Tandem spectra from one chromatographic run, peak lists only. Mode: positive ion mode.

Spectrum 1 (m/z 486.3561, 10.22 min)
strong (>30%): 486.354
medium (5-30%): 116.053 172.116 375.248
weak (<5%): 173.117 242.283 245.146 277.179 277.789 374.236 400.810 439.132 473.321 484.375

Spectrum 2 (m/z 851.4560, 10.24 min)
strong (>30%): 583.253 851.456
medium (5-30%): 226.951 299.073 584.269 587.463 588.458 595.212 651.368 652.375 781.514 782.514 783.518 813.486

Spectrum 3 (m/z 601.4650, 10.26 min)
strong (>30%): 601.466
medium (5-30%): 226.955 598.406
weak (<5%): 109.028 139.887 185.133 229.061 306.691 362.922 430.296 437.329 599.044 599.380 599.419

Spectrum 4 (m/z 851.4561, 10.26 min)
strong (>30%): 583.255 851.456
medium (5-30%): 158.963 226.954 486.351 584.255 588.459 595.215 603.453 782.528 783.505 813.479 814.479 848.508

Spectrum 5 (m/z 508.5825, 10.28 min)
strong (>30%): 508.581
medium (5-30%): 221.184 226.985 243.948 306.898 309.075 405.293 428.202 439.142 464.295 477.515 503.703 506.555 506.986

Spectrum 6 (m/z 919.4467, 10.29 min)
strong (>30%): 226.950 651.362 782.801 851.456 852.456 853.454 919.435
medium (5-30%): 139.153 206.824 228.159 229.139 317.205 430.914 784.531

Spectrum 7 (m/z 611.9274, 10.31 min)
strong (>30%): 611.924
medium (5-30%): 164.034 216.143 332.182 351.258 406.948 473.917 477.084 521.591 541.818 542.013 576.379 593.388 600.926

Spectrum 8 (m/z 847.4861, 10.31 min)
strong (>30%): 226.953 270.984 308.886 370.239 583.251 584.243 584.273 587.461 651.384 783.519 813.473 814.481 847.488
medium (5-30%): 362.945

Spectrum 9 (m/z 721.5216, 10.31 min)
strong (>30%): 718.815 721.517
medium (5-30%): 116.995 162.935 171.059 200.154 277.116 435.275 446.934 583.878 607.375 622.427 718.489 719.498

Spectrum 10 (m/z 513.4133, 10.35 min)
strong (>30%): 513.410
medium (5-30%): 511.357
weak (<5%): 107.084 226.950 251.139 256.304 289.164 322.246 357.152 413.270 453.799 510.852 511.323 511.598

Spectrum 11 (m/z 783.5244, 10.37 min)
strong (>30%): 569.329 783.524
medium (5-30%): 315.101 357.154 358.156 497.308 570.334 651.371 765.510 781.505
weak (<5%): 485.229 527.272 597.358 779.486

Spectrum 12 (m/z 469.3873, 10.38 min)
strong (>30%): 469.386
medium (5-30%): 466.304 466.530 467.351 467.535
weak (<5%): 130.975 156.107 216.937 310.875 422.318 423.259 457.715 467.285 467.482

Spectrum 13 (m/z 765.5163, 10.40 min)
strong (>30%): 763.494 765.509
medium (5-30%): 185.048 226.952 263.125 312.938 387.248 467.371 495.297 497.313 498.894 522.600 634.881 751.583

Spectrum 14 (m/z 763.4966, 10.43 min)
strong (>30%): 497.305 763.497
medium (5-30%): 158.968 191.131 291.187 379.186 430.923 495.295 496.301 509.267 511.290 760.594 761.485 761.543

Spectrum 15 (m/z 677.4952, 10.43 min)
strong (>30%): 677.494
medium (5-30%): 149.025 158.966 221.072 231.134 239.084 267.129 299.224 470.821 519.367 561.363 613.349 617.396 640.448

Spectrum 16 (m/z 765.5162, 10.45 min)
strong (>30%): 226.954 498.902 763.494
medium (5-30%): 228.956 233.172 329.227 362.934 403.936 424.887 526.348 547.680 657.452 748.117 763.610

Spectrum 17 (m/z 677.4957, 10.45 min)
strong (>30%): 677.497
medium (5-30%): 187.078 217.098 226.952 266.970 279.084 367.252 406.948 505.277 509.957 642.150 674.359 675.394 675.537

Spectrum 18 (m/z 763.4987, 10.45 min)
strong (>30%): 495.289 763.496
medium (5-30%): 179.102 216.934 302.223 311.266 387.237 400.819 496.294 497.315 511.286 631.456 689.384 761.463

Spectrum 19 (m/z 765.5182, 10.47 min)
strong (>30%): 765.520
medium (5-30%): 226.951 430.908 495.294 498.894 509.283 706.963 734.292 747.964 752.623 757.342 761.206 763.496 763.779

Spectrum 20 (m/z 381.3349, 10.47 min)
strong (>30%): 381.333
medium (5-30%): 176.938 294.309 322.200 363.301 378.857
weak (<5%): 340.360

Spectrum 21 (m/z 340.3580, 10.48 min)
strong (>30%): 340.357
medium (5-30%): 144.135 214.147 263.273 268.298 301.145 303.308 338.344
weak (<5%): 134.015 242.115 317.946 321.316 325.210

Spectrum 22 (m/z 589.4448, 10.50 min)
strong (>30%): 589.442
medium (5-30%): 175.139 252.873 335.342 336.852 362.921 388.863 463.301 549.291 553.361 569.369 570.376 587.398 587.554

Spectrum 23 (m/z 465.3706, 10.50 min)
strong (>30%): 465.371
medium (5-30%): 158.966 207.099 226.950 242.286 446.371 463.302 463.342
weak (<5%): 67.934 199.089 222.128 230.908 244.729 462.515

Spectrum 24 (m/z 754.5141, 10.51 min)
strong (>30%): 237.160 265.178 358.172 362.952 397.928 436.297 442.872 480.973 576.556 578.515 587.143 701.551 752.440 752.625

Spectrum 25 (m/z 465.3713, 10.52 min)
strong (>30%): 465.369
medium (5-30%): 215.179 219.105 226.953 243.942 261.124 325.171 326.879 327.197 424.300 427.067 431.386 463.297 463.333

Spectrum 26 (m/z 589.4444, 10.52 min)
strong (>30%): 589.442
medium (5-30%): 181.088 193.052 196.122 211.063 248.140 270.983 303.272 307.257 308.270 379.213 454.279 454.840 503.244

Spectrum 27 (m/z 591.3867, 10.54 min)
strong (>30%): 589.442 591.386
medium (5-30%): 169.085 179.109 184.897 186.089 211.055 293.171 307.260 308.270 341.358 456.837 479.266 481.263

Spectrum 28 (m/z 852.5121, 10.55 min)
strong (>30%): 158.964 226.954 227.948 259.087 362.922 365.233 537.244 584.250 654.371 783.522 784.526 805.495
medium (5-30%): 588.464 849.662

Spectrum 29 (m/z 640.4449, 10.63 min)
strong (>30%): 640.443
medium (5-30%): 204.983 226.951 257.830 263.131 301.214 336.923 507.138 543.650 554.449 572.313 574.409 637.217 638.461

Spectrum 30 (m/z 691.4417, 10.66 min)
strong (>30%): 205.086 251.092 691.440
medium (5-30%): 223.096 226.944 252.092 325.159 504.325 519.291 579.307 631.416 688.469 689.472 689.522

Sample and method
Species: Cyanobacteria
Instrument: maXis
Preparation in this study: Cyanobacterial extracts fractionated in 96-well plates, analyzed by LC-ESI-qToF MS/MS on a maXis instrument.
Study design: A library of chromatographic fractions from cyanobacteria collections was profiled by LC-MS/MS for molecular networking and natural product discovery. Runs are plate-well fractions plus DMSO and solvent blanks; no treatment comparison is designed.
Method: LC-ESI-qToF MS/MS, maXis
Project: Cyanobacteria
